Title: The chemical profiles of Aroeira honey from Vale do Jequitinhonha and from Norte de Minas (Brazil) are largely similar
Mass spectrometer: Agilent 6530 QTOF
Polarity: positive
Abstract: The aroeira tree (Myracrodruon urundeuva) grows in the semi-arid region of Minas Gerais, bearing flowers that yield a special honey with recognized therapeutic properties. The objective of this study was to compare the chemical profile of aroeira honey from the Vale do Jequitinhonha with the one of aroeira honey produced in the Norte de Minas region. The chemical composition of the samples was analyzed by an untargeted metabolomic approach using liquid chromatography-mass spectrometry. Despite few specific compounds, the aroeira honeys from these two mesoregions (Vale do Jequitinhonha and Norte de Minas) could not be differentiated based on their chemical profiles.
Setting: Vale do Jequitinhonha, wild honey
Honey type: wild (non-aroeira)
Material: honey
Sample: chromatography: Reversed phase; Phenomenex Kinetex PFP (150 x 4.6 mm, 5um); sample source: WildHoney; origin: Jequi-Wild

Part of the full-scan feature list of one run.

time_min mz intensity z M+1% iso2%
5.52 140.959 1.9e3 - - -
5.52 315.157 1.8e3 - - -
5.52 251.101 1.5e3 - - -
5.52 353.304 1.4e3 - - -
5.52 148.039 1.2e3 - - -
5.52 125.928 1.1e3 - - -
5.52 341.268 9.6e2 - - -
5.53 122.096 3.8e3 - - -
5.53 297.241 2.7e3 - - -
5.53 184.134 2.5e3 - - -
5.53 329.173 2.3e3 1 36 -
5.53 406.129 1.5e3 - - -
5.53 347.090 1.3e3 - - -
5.53 204.084 1.2e3 - - -
5.53 579.294 1.0e3 - - -
5.53 324.145 2.0e3 - - -
5.53 255.269 1.2e3 - - -
5.53 264.110 1.1e3 - - -
5.53 439.200 9.7e2 - - -
5.53 158.153 9.4e2 - - -
5.54 178.087 1.9e3 - - -
5.54 166.050 1.5e3 - - -
5.54 382.145 1.3e3 - - -
5.55 316.140 2.4e3 - - -
5.55 245.091 2.3e3 - - -
5.55 457.211 2.2e3 - - -
5.55 130.065 2.0e3 - - -
5.55 110.009 1.6e3 - - -
5.55 427.106 1.3e3 - - -
5.55 353.300 1.3e3 - - -
5.55 198.932 1.2e3 - - -
5.55 151.029 1.0e3 - - -
5.56 306.082 2.8e3 - - -
5.56 175.087 2.2e3 - - -
5.56 198.113 1.9e3 - - -
5.56 309.059 1.8e3 - - -
5.56 244.942 1.6e3 - - -
5.56 307.043 1.5e3 - - -
5.56 322.056 1.4e3 - - -
5.57 291.070 2.7e3 - - -
